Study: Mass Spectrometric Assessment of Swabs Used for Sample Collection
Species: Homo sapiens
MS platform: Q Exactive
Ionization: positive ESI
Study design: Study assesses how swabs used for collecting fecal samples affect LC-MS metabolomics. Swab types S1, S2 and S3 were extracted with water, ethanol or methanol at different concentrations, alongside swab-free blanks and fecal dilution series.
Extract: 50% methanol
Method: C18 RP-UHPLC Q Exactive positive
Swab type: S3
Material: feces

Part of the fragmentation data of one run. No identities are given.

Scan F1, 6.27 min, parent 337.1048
1. (337.1050 1000)
2. (81.0700 11)

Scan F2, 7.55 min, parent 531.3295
1. (531.3290 1000)
2. (117.0911 14)
3. (87.0444 15)
4. (59.0431 12)
5. (57.0339 7)

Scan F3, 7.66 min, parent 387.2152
1. (387.2142 1000)
2. (375.1317 61)
3. (321.8349 68)
4. (159.1174 65)
5. (119.0861 62)
6. (109.1013 72)
7. (107.0861 88)
8. (97.1015 74)
9. (95.0855 120)
10. (93.0698 64)

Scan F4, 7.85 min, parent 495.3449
1. (495.3394 1000)
2. (477.3366 74)
3. (267.1029 49)
4. (177.2076 53)
5. (150.8275 46)
6. (123.1177 48)
7. (89.0601 68)
8. (71.0862 52)
9. (59.0497 55)
10. (57.0703 68)

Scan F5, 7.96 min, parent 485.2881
1. (485.2863 1000)
2. (326.2269 10)
3. (179.8103 11)
4. (81.0697 9)
5. (72.0942 8)
6. (60.0446 18)
7. (59.0608 12)
8. (59.0390 8)
9. (57.0702 18)

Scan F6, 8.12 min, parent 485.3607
1. (485.3599 1000)
2. (443.3141 19)

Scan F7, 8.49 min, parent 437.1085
1. (405.3149 487)
2. (269.2592 446)
3. (262.0775 448)
4. (171.1192 650)
5. (137.1337 528)
6. (135.1165 519)
7. (121.1013 548)
8. (107.0857 452)
9. (95.0858 717)
10. (59.0497 1000)
